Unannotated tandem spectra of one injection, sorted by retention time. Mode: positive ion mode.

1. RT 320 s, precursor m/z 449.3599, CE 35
mass/charge & rel. int. \\
83.9238 & 4703 \\
89.0595 & 8005 \\
97.8897 & 4553 \\
133.0855 & 10000 \\
159.1513 & 4948 \\
264.3061 & 4879 \\
313.2361 & 5571 \\
449.3624 & 9421 \\

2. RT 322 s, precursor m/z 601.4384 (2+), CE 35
mass/charge & rel. int. \\
133.0855 & 10000 \\
134.0884 & 2300 \\
173.4559 & 8320 \\
173.4655 & 8345 \\
177.1120 & 3486 \\
184.2018 & 1602 \\
185.8298 & 1438 \\
220.9033 & 1635 \\
221.1381 & 1573 \\
221.6404 & 1482 \\
227.3731 & 2040 \\
227.3987 & 1681 \\
294.1964 & 1595 \\
338.5797 & 1781 \\
345.1786 & 1740 \\
378.3379 & 1636 \\
416.2582 & 2969 \\
417.2591 & 2271 \\
585.4441 & 2164 \\
603.4071 & 2028 \\
707.6646 & 1838 \\
1195.3199 & 1858 \\

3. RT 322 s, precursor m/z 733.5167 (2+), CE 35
mass/charge & rel. int. \\
133.0856 & 3638 \\
135.1018 & 606 \\
173.4546 & 3577 \\
173.4641 & 10000 \\
177.1115 & 1179 \\
184.0729 & 1120 \\
199.7376 & 706 \\
211.6350 & 753 \\
222.1413 & 814 \\
243.2249 & 780 \\
363.6416 & 799 \\
524.4744 & 845 \\
570.7425 & 960 \\
688.7476 & 919 \\
751.7261 & 1035 \\
782.4612 & 948 \\
1182.9436 & 1003 \\

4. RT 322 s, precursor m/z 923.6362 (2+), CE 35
mass/charge & rel. int. \\
159.2327 & 1613 \\
173.4570 & 10000 \\
173.4664 & 5132 \\
177.1121 & 2369 \\
282.8491 & 2375 \\
307.5699 & 2559 \\
500.3779 & 2067 \\
1170.9160 & 2262 \\
1541.0061 & 2458 \\
1650.2350 & 2944 \\

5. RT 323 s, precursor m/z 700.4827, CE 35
mass/charge & rel. int. \\
87.0444 & 2839 \\
89.0601 & 9458 \\
93.0461 & 2102 \\
109.0738 & 2190 \\
132.0890 & 1852 \\
133.0866 & 10000 \\
134.0451 & 1996 \\
177.1129 & 3696 \\
201.0535 & 2018 \\
319.8019 & 2035 \\
327.8918 & 1923 \\
342.3315 & 1886 \\
345.0988 & 2013 \\
360.0849 & 2394 \\
683.5349 & 3208 \\

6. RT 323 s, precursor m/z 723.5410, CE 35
mass/charge & rel. int. \\
84.0705 & 341 \\
86.0968 & 1383 \\
92.0153 & 359 \\
99.1157 & 378 \\
130.9059 & 450 \\
146.9825 & 1497 \\
183.0408 & 374 \\
214.1248 & 350 \\
295.6927 & 374 \\
540.4787 & 6743 \\
664.4722 & 8608 \\
692.9003 & 410 \\
723.5458 & 10000 \\

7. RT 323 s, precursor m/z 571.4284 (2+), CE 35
mass/charge & rel. int. \\
117.0908 & 1126 \\
133.0856 & 5020 \\
134.0886 & 1429 \\
169.0287 & 1038 \\
173.4625 & 10000 \\
177.1115 & 2693 \\
199.1249 & 1193 \\
221.1375 & 1244 \\
225.8003 & 949 \\
237.5394 & 1083 \\
341.4963 & 1047 \\
371.2272 & 1171 \\
373.2344 & 1283 \\
443.3430 & 1170 \\
470.9038 & 1155 \\
474.1429 & 1152 \\
555.4371 & 5522 \\
573.3608 & 2131 \\
644.8264 & 1101 \\
822.6031 & 1227 \\
1093.4912 & 1335 \\
1102.2488 & 1490 \\

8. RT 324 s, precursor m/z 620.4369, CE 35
mass/charge & rel. int. \\
87.0439 & 1342 \\
89.0595 & 2452 \\
119.0236 & 939 \\
133.0857 & 2732 \\
135.1178 & 1072 \\
177.1119 & 1631 \\
203.9116 & 927 \\
233.1902 & 1903 \\
277.2166 & 2563 \\
303.3590 & 975 \\
491.2883 & 1246 \\
603.4111 & 3245 \\
605.4358 & 1143 \\
620.4407 & 10000 \\

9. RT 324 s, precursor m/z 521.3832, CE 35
mass/charge & rel. int. \\
89.0596 & 10000 \\
111.1122 & 3984 \\
133.0857 & 5625 \\
186.2257 & 4592 \\
193.8247 & 4011 \\
195.1476 & 4780 \\
198.0111 & 4246 \\
215.1443 & 4041 \\
250.3141 & 3936 \\
256.9879 & 4224 \\
269.0386 & 4043 \\
395.7372 & 4336 \\
426.1985 & 4800 \\

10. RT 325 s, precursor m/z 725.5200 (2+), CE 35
mass/charge & rel. int. \\
129.3173 & 790 \\
133.0855 & 1808 \\
142.7448 & 703 \\
164.7035 & 801 \\
173.4573 & 10000 \\
173.4668 & 3669 \\
181.4637 & 814 \\
203.8842 & 1064 \\
220.4282 & 896 \\
222.8895 & 892 \\
266.3580 & 889 \\
363.5331 & 960 \\
378.0697 & 966 \\
885.5438 & 974 \\
1037.3174 & 909 \\
1051.8008 & 1147 \\
1205.0988 & 1020 \\

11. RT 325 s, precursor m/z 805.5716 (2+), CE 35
mass/charge & rel. int. \\
136.6938 & 598 \\
153.6732 & 644 \\
173.4625 & 10000 \\
184.0740 & 685 \\
206.0860 & 614 \\
209.4846 & 621 \\
236.2949 & 672 \\
455.8365 & 832 \\
805.5776 & 2659 \\
1016.8173 & 871 \\
1029.7163 & 975 \\

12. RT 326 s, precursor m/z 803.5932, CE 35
mass/charge & rel. int. \\
118.1564 & 4783 \\
119.0143 & 5029 \\
184.0726 & 8096 \\
280.2577 & 6304 \\
315.7390 & 7119 \\
358.6920 & 10000 \\
717.8438 & 8369 \\

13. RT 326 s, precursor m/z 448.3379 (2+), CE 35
mass/charge & rel. int. \\
93.7831 & 567 \\
101.9820 & 670 \\
103.5666 & 547 \\
107.6588 & 698 \\
114.3845 & 690 \\
118.0527 & 699 \\
133.0853 & 1525 \\
136.1751 & 858 \\
136.4505 & 950 \\
137.2473 & 805 \\
138.7249 & 741 \\
173.4611 & 10000 \\
181.5156 & 1030 \\
183.6629 & 1036 \\
209.8485 & 955 \\
244.1542 & 1007 \\
268.2162 & 1156 \\
441.7453 & 1102 \\
507.6724 & 1083 \\
518.8839 & 1090 \\
559.4553 & 1140 \\
726.0135 & 1411 \\

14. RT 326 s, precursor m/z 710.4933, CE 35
mass/charge & rel. int. \\
87.0442 & 3667 \\
89.0602 & 10000 \\
133.0866 & 8350 \\
193.1111 & 2612 \\
206.9653 & 3169 \\
229.0710 & 2969 \\
260.9595 & 2800 \\
339.8976 & 3005 \\
349.0807 & 2839 \\
665.4646 & 3325 \\

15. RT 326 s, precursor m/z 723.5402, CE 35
mass/charge & rel. int. \\
86.0968 & 1757 \\
146.9826 & 1902 \\
163.0288 & 385 \\
270.9967 & 380 \\
271.8383 & 403 \\
294.0101 & 363 \\
323.8490 & 394 \\
357.8017 & 351 \\
500.4867 & 615 \\
540.4785 & 7651 \\
609.7257 & 368 \\
640.5659 & 364 \\
664.4720 & 10000 \\
723.5452 & 9497 \\

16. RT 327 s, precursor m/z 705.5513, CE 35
mass/charge & rel. int. \\
86.0968 & 972 \\
89.0601 & 1522 \\
120.1164 & 388 \\
125.0003 & 620 \\
133.0864 & 634 \\
144.8182 & 297 \\
184.0743 & 10000 \\
185.0788 & 321 \\
212.2286 & 309 \\
232.0444 & 351 \\
243.7741 & 303 \\
280.2231 & 318 \\
287.9565 & 308 \\
506.9794 & 296 \\

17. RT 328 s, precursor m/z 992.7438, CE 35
mass/charge & rel. int. \\
103.1060 & 5186 \\
107.9660 & 5767 \\
108.0238 & 5332 \\
119.1398 & 5791 \\
120.8336 & 6533 \\
124.9988 & 5854 \\
126.8941 & 6631 \\
134.1251 & 6353 \\
230.8786 & 8428 \\
270.9522 & 9565 \\
274.9767 & 9629 \\
395.7816 & 9600 \\
482.9137 & 8574 \\
528.2418 & 10000 \\
538.2886 & 8975 \\
755.1497 & 9941 \\

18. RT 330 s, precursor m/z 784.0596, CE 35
mass/charge & rel. int. \\
87.0436 & 3608 \\
89.0594 & 10000 \\
122.9382 & 3909 \\
125.8432 & 4148 \\
133.0854 & 7910 \\
155.1018 & 5210 \\
246.2881 & 5181 \\
319.0544 & 5132 \\
326.6773 & 5649 \\
396.2098 & 5537 \\
460.3878 & 5757 \\
590.0556 & 6484 \\
607.7497 & 6021 \\
767.0533 & 6660 \\

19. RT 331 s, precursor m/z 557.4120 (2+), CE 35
mass/charge & rel. int. \\
133.0854 & 6309 \\
138.0907 & 1121 \\
147.1644 & 1096 \\
147.3452 & 1098 \\
147.3541 & 3599 \\
147.3640 & 2979 \\
147.3738 & 2576 \\
160.9046 & 1063 \\
173.4610 & 10000 \\
177.1119 & 3708 \\
183.0913 & 1108 \\
213.0140 & 1372 \\
221.1379 & 2625 \\
239.1494 & 1177 \\
252.5678 & 1134 \\
311.8871 & 1247 \\
366.9318 & 1277 \\
373.2328 & 2344 \\
459.7466 & 1178 \\
559.3819 & 1415 \\
622.2175 & 1436 \\
964.4753 & 1632 \\

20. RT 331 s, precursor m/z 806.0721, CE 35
mass/charge & rel. int. \\
87.0437 & 3796 \\
89.0594 & 10000 \\
107.0372 & 3169 \\
118.0929 & 3555 \\
119.0380 & 3262 \\
133.0854 & 7432 \\
150.8084 & 3337 \\
150.9529 & 3931 \\
173.2255 & 4102 \\
177.9008 & 4033 \\
363.3266 & 6152 \\
363.4034 & 4907 \\
581.8336 & 5430 \\

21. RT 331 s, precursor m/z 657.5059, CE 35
mass/charge & rel. int. \\
89.0593 & 1044 \\
95.8572 & 268 \\
133.0854 & 365 \\
292.7518 & 297 \\
319.2231 & 365 \\
355.6606 & 349 \\
357.4095 & 300 \\
389.1552 & 312 \\
511.5229 & 322 \\
604.5296 & 294 \\
640.5081 & 378 \\
657.5049 & 10000 \\

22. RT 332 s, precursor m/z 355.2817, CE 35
mass/charge & rel. int. \\
76.0260 & 3374 \\
76.8998 & 3130 \\
144.0114 & 3259 \\
202.7862 & 3604 \\
223.2178 & 3374 \\
288.0453 & 3086 \\
355.2821 & 10000 \\

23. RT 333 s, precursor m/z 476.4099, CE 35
mass/charge & rel. int. \\
71.0854 & 311 \\
83.0852 & 256 \\
89.0592 & 306 \\
141.0542 & 745 \\
149.1447 & 300 \\
152.0782 & 673 \\
153.0796 & 291 \\
165.0540 & 282 \\
167.0696 & 1796 \\
168.0731 & 1647 \\
169.0743 & 463 \\
193.0864 & 245 \\
208.1042 & 359 \\
270.9394 & 249 \\
376.8733 & 269 \\
415.3468 & 518 \\
432.3548 & 1156 \\
433.3581 & 10000 \\

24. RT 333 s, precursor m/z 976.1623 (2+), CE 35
mass/charge & rel. int. \\
173.4593 & 10000 \\
173.4714 & 1561 \\
531.4059 & 859 \\
713.7508 & 922 \\
986.0148 & 855 \\
1348.6538 & 977 \\
1559.4789 & 879 \\
1760.7205 & 873 \\

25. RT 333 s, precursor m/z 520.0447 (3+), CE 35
mass/charge & rel. int. \\
133.0856 & 4429 \\
150.0794 & 994 \\
173.4547 & 2559 \\
173.4638 & 10000 \\
177.1114 & 1991 \\
190.9436 & 916 \\
192.2784 & 918 \\
212.6144 & 972 \\
236.0432 & 991 \\
236.0594 & 1103 \\
240.8168 & 1014 \\
255.7339 & 966 \\
335.9674 & 1049 \\
376.0927 & 1016 \\
389.3782 & 990 \\
431.3508 & 1730 \\
432.3572 & 1420 \\
467.2921 & 1176 \\
503.3058 & 4490 \\
888.4240 & 1073 \\
1083.5511 & 1293 \\
1278.3271 & 1295 \\

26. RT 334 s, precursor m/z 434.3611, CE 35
mass/charge & rel. int. \\
71.0853 & 2688 \\
90.9563 & 2096 \\
97.0546 & 2373 \\
119.9328 & 2627 \\
151.9532 & 2018 \\
168.0731 & 4429 \\
169.0747 & 3948 \\
234.7438 & 2505 \\
311.2939 & 3677 \\
349.8406 & 2260 \\
384.7268 & 2605 \\
424.7623 & 2344 \\
434.3604 & 10000 \\

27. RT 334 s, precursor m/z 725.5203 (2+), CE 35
mass/charge & rel. int. \\
133.0855 & 4370 \\
143.0394 & 853 \\
148.9768 & 751 \\
160.8553 & 786 \\
164.7771 & 673 \\
165.2860 & 750 \\
168.4577 & 764 \\
173.4584 & 10000 \\
173.4684 & 1415 \\
177.1119 & 1225 \\
184.0727 & 1808 \\
194.0244 & 803 \\
215.4037 & 822 \\
221.1379 & 1114 \\
229.3560 & 939 \\
229.6509 & 995 \\
303.6272 & 854 \\
380.0823 & 977 \\
1111.1687 & 1030 \\

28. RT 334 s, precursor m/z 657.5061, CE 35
mass/charge & rel. int. \\
89.0594 & 393 \\
113.0589 & 112 \\
133.0856 & 214 \\
177.1116 & 146 \\
225.2404 & 116 \\
319.2242 & 165 \\
375.2509 & 260 \\
447.7576 & 124 \\
452.0813 & 125 \\
540.1778 & 129 \\
595.4792 & 126 \\
633.2590 & 122 \\
657.5057 & 10000 \\

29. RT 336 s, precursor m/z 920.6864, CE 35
mass/charge & rel. int. \\
99.0015 & 4409 \\
104.9692 & 3931 \\
133.0854 & 10000 \\
277.7270 & 6953 \\
282.7457 & 6929 \\
366.9623 & 7056 \\
416.3722 & 7676 \\
416.9070 & 7202 \\
476.1857 & 8740 \\
666.1010 & 7759 \\

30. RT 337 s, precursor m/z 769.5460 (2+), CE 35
mass/charge & rel. int. \\
133.0854 & 6963 \\
141.4429 & 914 \\
173.4568 & 10000 \\
173.4667 & 5156 \\
177.1119 & 3213 \\
205.1148 & 1105 \\
214.7952 & 1038 \\
221.1381 & 1833 \\
278.5717 & 1313 \\
341.3402 & 1670 \\
353.2171 & 1187 \\
361.0232 & 1108 \\
380.3562 & 1049 \\
427.8185 & 997 \\
521.0932 & 1141 \\
769.5479 & 1835 \\

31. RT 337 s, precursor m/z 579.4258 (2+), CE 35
mass/charge & rel. int. \\
129.2693 & 960 \\
133.0855 & 6440 \\
133.8754 & 873 \\
147.3279 & 1285 \\
147.3376 & 1213 \\
147.3482 & 1184 \\
147.3568 & 4480 \\
147.3672 & 2231 \\
147.3760 & 1675 \\
147.3862 & 1036 \\
149.4564 & 1057 \\
150.9250 & 1160 \\
167.7462 & 1221 \\
173.4608 & 10000 \\
229.1281 & 1093 \\
231.7400 & 1157 \\
270.1494 & 1310 \\
353.2162 & 1775 \\
365.8909 & 1526 \\
461.9456 & 1378 \\
701.1313 & 1459 \\
783.6672 & 1497 \\

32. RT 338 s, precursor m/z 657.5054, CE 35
mass/charge & rel. int. \\
89.0595 & 258 \\
93.0588 & 107 \\
116.1166 & 103 \\
133.0856 & 271 \\
182.8497 & 125 \\
243.2232 & 118 \\
283.7067 & 157 \\
324.7328 & 124 \\
477.8377 & 113 \\
511.8516 & 121 \\
548.9977 & 126 \\
549.9044 & 117 \\
657.5054 & 10000 \\

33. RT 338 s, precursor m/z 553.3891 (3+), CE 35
mass/charge & rel. int. \\
173.4566 & 332 \\
173.4662 & 251 \\
177.1122 & 117 \\
263.1979 & 148 \\
313.1804 & 4314 \\
536.4596 & 87 \\
553.3888 & 10000 \\

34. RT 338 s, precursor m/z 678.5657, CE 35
mass/charge & rel. int. \\
86.0962 & 872 \\
91.0539 & 463 \\
113.0195 & 487 \\
119.1226 & 500 \\
124.9995 & 579 \\
179.1427 & 660 \\
184.0729 & 10000 \\
185.0765 & 837 \\
224.1162 & 458 \\
277.2162 & 2054 \\
339.2897 & 2040 \\
351.2528 & 2935 \\
379.1731 & 517 \\
453.5538 & 503 \\
615.4976 & 9673 \\

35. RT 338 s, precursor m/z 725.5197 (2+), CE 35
mass/charge & rel. int. \\
131.0698 & 828 \\
133.0856 & 5454 \\
173.4550 & 1865 \\
173.4643 & 5439 \\
177.1118 & 3062 \\
179.4980 & 708 \\
184.0729 & 10000 \\
199.1252 & 1532 \\
199.6261 & 971 \\
221.1378 & 1447 \\
224.8493 & 742 \\
319.3477 & 698 \\
356.0206 & 677 \\
382.3279 & 747 \\
522.8329 & 862 \\
537.4868 & 1198 \\
699.0489 & 777 \\
718.0114 & 977 \\
727.0223 & 1383 \\
727.5735 & 1089 \\
851.3149 & 834 \\
1082.8014 & 1175 \\

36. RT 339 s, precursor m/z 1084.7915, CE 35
mass/charge & rel. int. \\
128.1354 & 668 \\
159.0430 & 847 \\
174.1311 & 789 \\
226.9468 & 964 \\
313.1803 & 4690 \\
314.1833 & 1223 \\
318.2818 & 1141 \\
448.4904 & 886 \\
553.3888 & 10000 \\
554.3911 & 9419 \\
930.8249 & 1160 \\

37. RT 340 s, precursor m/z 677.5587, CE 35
mass/charge & rel. int. \\
86.0962 & 900 \\
124.9996 & 496 \\
184.0730 & 10000 \\
677.5602 & 476 \\

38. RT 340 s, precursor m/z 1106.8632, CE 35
mass/charge & rel. int. \\
105.0000 & 3616 \\
129.1078 & 222 \\
245.9373 & 255 \\
273.1875 & 794 \\
291.1978 & 564 \\
345.2087 & 876 \\
531.3597 & 383 \\
531.4069 & 10000 \\
537.4980 & 260 \\
707.4302 & 298 \\
885.0436 & 281 \\
1026.4796 & 363 \\

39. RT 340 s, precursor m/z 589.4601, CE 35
mass/charge & rel. int. \\
205.0494 & 9446 \\
309.9001 & 8624 \\
352.7790 & 10000 \\
358.0763 & 9446 \\
417.0591 & 9802 \\
462.9606 & 9866 \\

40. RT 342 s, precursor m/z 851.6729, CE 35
mass/charge & rel. int. \\
100.9989 & 4985 \\
124.9632 & 6128 \\
126.0171 & 5869 \\
242.9182 & 7266 \\
281.0935 & 7622 \\
299.9933 & 7734 \\
356.0282 & 8501 \\
372.9737 & 8813 \\
528.1342 & 10000 \\

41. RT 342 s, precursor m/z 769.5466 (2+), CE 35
mass/charge & rel. int. \\
133.0855 & 10000 \\
147.3578 & 1525 \\
147.3664 & 842 \\
173.4559 & 1006 \\
173.4650 & 1923 \\
175.0961 & 803 \\
177.1117 & 3718 \\
221.1377 & 2749 \\
229.6516 & 697 \\
309.1890 & 638 \\
341.3405 & 1729 \\
353.2163 & 637 \\
385.3680 & 1052 \\
761.5291 & 1147 \\
769.5451 & 2322 \\
872.8412 & 638 \\
960.6058 & 660 \\
987.6071 & 654 \\
1048.6444 & 872 \\
1169.8354 & 762 \\
1256.9043 & 801 \\
1257.9055 & 891 \\

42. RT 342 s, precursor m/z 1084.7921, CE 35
mass/charge & rel. int. \\
129.1688 & 338 \\
158.0768 & 383 \\
304.2615 & 517 \\
313.1802 & 4910 \\
314.1834 & 1874 \\
430.0564 & 539 \\
481.3913 & 529 \\
553.3890 & 10000 \\
554.3922 & 9224 \\
557.0914 & 561 \\
591.6633 & 553 \\
828.2221 & 511 \\
947.5085 & 546 \\
1061.4584 & 555 \\

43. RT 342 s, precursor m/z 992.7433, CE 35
mass/charge & rel. int. \\
104.0230 & 4531 \\
105.8782 & 5479 \\
143.9259 & 8042 \\
178.2105 & 6914 \\
275.8447 & 8740 \\
326.3093 & 8696 \\
471.0535 & 8770 \\
546.7339 & 10000 \\
845.7437 & 9507 \\

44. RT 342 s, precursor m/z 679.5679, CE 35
mass/charge & rel. int. \\
81.0697 & 497 \\
86.0961 & 1284 \\
121.1012 & 470 \\
143.1042 & 495 \\
179.1428 & 964 \\
184.0728 & 10000 \\
185.0763 & 2664 \\
186.0772 & 1531 \\
188.1023 & 465 \\
208.9679 & 443 \\
277.2158 & 933 \\
278.3260 & 425 \\
331.8087 & 429 \\
339.2886 & 779 \\
340.2925 & 1732 \\
351.2522 & 538 \\
393.4662 & 494 \\
402.3914 & 447 \\
616.4998 & 7476 \\
679.5627 & 444 \\

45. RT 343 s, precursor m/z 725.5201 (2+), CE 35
mass/charge & rel. int. \\
133.0854 & 6841 \\
134.0887 & 956 \\
136.5157 & 567 \\
158.3016 & 681 \\
173.4598 & 10000 \\
177.1116 & 3386 \\
178.1145 & 761 \\
184.0727 & 7144 \\
227.3989 & 758 \\
230.1528 & 848 \\
298.5203 & 795 \\
565.3261 & 783 \\
727.5738 & 1090 \\
734.0111 & 892 \\
1132.5687 & 837 \\

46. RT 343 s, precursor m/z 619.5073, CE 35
mass/charge & rel. int. \\
86.0565 & 471 \\
89.1070 & 10000 \\
98.9302 & 483 \\
105.0001 & 876 \\
127.1223 & 412 \\
254.2744 & 438 \\
572.4849 & 559 \\

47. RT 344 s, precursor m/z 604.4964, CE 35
mass/charge & rel. int. \\
89.0594 & 2566 \\
105.0001 & 10000 \\
127.9767 & 1462 \\
139.9557 & 1655 \\
143.1799 & 1792 \\
227.2886 & 1436 \\
229.8673 & 1547 \\
245.1385 & 1609 \\
273.1872 & 2030 \\
278.8508 & 1725 \\
293.3347 & 1780 \\
345.2102 & 3242 \\
451.3850 & 1664 \\
485.3189 & 1731 \\
531.4067 & 5757 \\

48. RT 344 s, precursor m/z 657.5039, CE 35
mass/charge & rel. int. \\
80.1046 & 174 \\
89.0593 & 479 \\
122.1582 & 154 \\
133.0855 & 314 \\
159.9686 & 174 \\
177.1118 & 218 \\
232.2145 & 157 \\
290.1060 & 168 \\
339.2880 & 259 \\
371.9846 & 195 \\
403.9827 & 212 \\
438.6756 & 186 \\
449.0524 & 194 \\
544.3934 & 205 \\
657.5045 & 10000 \\

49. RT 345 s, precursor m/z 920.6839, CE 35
mass/charge & rel. int. \\
133.0853 & 6699 \\
153.0923 & 6655 \\
160.8004 & 5771 \\
169.0328 & 6206 \\
297.8474 & 7876 \\
374.3715 & 7480 \\
396.6604 & 8154 \\
511.2663 & 7173 \\
724.3796 & 10000 \\
801.2108 & 9238 \\

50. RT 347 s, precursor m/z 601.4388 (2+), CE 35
mass/charge & rel. int. \\
130.2938 & 952 \\
133.0855 & 4905 \\
134.0890 & 1631 \\
144.1011 & 809 \\
144.5230 & 892 \\
152.5254 & 911 \\
173.4633 & 10000 \\
177.1116 & 2206 \\
195.8777 & 1075 \\
206.5492 & 956 \\
209.5923 & 957 \\
212.3621 & 981 \\
243.4019 & 1002 \\
298.5879 & 1088 \\
377.8163 & 1016 \\
404.9733 & 1038 \\
486.1664 & 1096 \\
603.4113 & 1506 \\
664.2222 & 1078 \\
880.0540 & 1085 \\
1106.7850 & 1083 \\
1109.2572 & 1223 \\

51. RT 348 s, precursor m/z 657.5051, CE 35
mass/charge & rel. int. \\
89.0593 & 322 \\
102.9825 & 108 \\
133.0857 & 225 \\
218.0273 & 105 \\
240.1619 & 107 \\
311.3617 & 116 \\
446.8935 & 135 \\
511.0710 & 134 \\
655.4996 & 135 \\
657.5048 & 10000 \\

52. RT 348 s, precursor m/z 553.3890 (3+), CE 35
mass/charge & rel. int. \\
156.3765 & 234 \\
160.9419 & 233 \\
173.4556 & 1410 \\
173.4651 & 2075 \\
177.1114 & 606 \\
201.2573 & 254 \\
221.1364 & 267 \\
221.2922 & 290 \\
262.2523 & 1052 \\
296.2996 & 313 \\
313.1799 & 3831 \\
335.9488 & 302 \\
399.5252 & 320 \\
470.9706 & 312 \\
488.7946 & 321 \\
490.4609 & 724 \\
490.5004 & 365 \\
553.3887 & 10000 \\
617.5774 & 300 \\
831.9351 & 315 \\
945.1772 & 357 \\

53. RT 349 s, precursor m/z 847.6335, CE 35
mass/charge & rel. int. \\
99.9143 & 4421 \\
101.0189 & 3596 \\
110.1434 & 4189 \\
121.0231 & 5000 \\
127.1497 & 5103 \\
146.0648 & 5562 \\
150.9318 & 5537 \\
159.0104 & 5117 \\
213.9555 & 8525 \\
468.3014 & 7837 \\
603.3367 & 7812 \\
652.4664 & 7915 \\
711.5420 & 10000 \\

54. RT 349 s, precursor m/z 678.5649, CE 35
mass/charge & rel. int. \\
81.0008 & 837 \\
155.8318 & 936 \\
179.1425 & 3250 \\
184.0728 & 10000 \\
185.0763 & 1174 \\
190.7974 & 1207 \\
234.7501 & 1015 \\
238.9018 & 845 \\
242.9533 & 1028 \\
277.2152 & 1947 \\
297.8580 & 895 \\
299.7689 & 1046 \\
316.1140 & 909 \\
339.2891 & 1412 \\
351.2526 & 1481 \\
379.2473 & 919 \\
381.4319 & 1047 \\
513.3857 & 1009 \\
615.4969 & 9736 \\
658.7804 & 999 \\

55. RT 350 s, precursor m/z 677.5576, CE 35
mass/charge & rel. int. \\
86.0961 & 913 \\
94.9802 & 413 \\
124.9996 & 469 \\
127.8928 & 363 \\
181.1732 & 386 \\
184.0729 & 10000 \\
410.0280 & 428 \\
419.2323 & 479 \\
434.6826 & 448 \\
525.0491 & 374 \\
622.5900 & 398 \\

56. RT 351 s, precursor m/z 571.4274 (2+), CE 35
mass/charge & rel. int. \\
110.1018 & 657 \\
113.3353 & 688 \\
118.0067 & 587 \\
133.0854 & 5640 \\
134.0886 & 894 \\
171.6960 & 842 \\
173.4595 & 10000 \\
177.1118 & 2151 \\
182.6918 & 800 \\
250.3612 & 901 \\
349.5501 & 1068 \\
371.2291 & 1040 \\
373.2299 & 1636 \\
452.0973 & 933 \\
478.4093 & 1093 \\
507.2580 & 1146 \\
555.4366 & 3481 \\
561.0702 & 1022 \\
573.3597 & 2084 \\
623.5081 & 968 \\
656.2094 & 1049 \\
862.1348 & 1333 \\

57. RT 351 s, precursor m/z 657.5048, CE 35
mass/charge & rel. int. \\
89.0595 & 435 \\
90.0510 & 235 \\
109.9105 & 302 \\
133.0853 & 403 \\
319.0357 & 248 \\
403.2331 & 265 \\
512.8964 & 270 \\
657.5049 & 10000 \\

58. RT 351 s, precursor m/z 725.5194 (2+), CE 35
mass/charge & rel. int. \\
131.0701 & 874 \\
133.0855 & 10000 \\
173.4615 & 6196 \\
177.1117 & 5977 \\
178.1153 & 870 \\
199.1249 & 1965 \\
221.1378 & 2324 \\
221.6397 & 983 \\
243.1502 & 776 \\
283.1744 & 836 \\
309.1903 & 982 \\
353.2167 & 862 \\
385.3689 & 1251 \\
717.5038 & 1342 \\
718.0104 & 1144 \\
785.4923 & 755 \\
829.5177 & 790 \\
961.5882 & 817 \\
1081.8041 & 726 \\
1169.8488 & 939 \\
1213.8800 & 1317 \\
1214.8807 & 996 \\

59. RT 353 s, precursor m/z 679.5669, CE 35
mass/charge & rel. int. \\
79.0929 & 1201 \\
143.8973 & 1381 \\
143.9293 & 1277 \\
143.9963 & 1284 \\
150.1800 & 1159 \\
151.1114 & 1288 \\
197.1121 & 1339 \\
230.2705 & 1332 \\
277.2162 & 1471 \\
282.0602 & 1224 \\
322.6924 & 1221 \\
351.2544 & 1365 \\
358.1574 & 1202 \\
508.8773 & 1384 \\
571.4050 & 1416 \\
616.4995 & 10000 \\
679.5667 & 1519 \\

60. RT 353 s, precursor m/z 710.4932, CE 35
mass/charge & rel. int. \\
84.1195 & 2629 \\
87.0441 & 3286 \\
89.0601 & 10000 \\
133.0862 & 6855 \\
151.1190 & 2761 \\
315.7755 & 2654 \\
362.2274 & 2532 \\
600.8833 & 2834 \\
665.4623 & 3235 \\

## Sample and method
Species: Homo sapiens
MS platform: Obitrap ID-X Tribrid
Sample: decomposition stage: Fresh; material: tibial bone; time: 2-10 days (fresh, pre-placement); clinical group: deceased body donor; method: reversed-phase C18, positive ESI, lipidomics
Project: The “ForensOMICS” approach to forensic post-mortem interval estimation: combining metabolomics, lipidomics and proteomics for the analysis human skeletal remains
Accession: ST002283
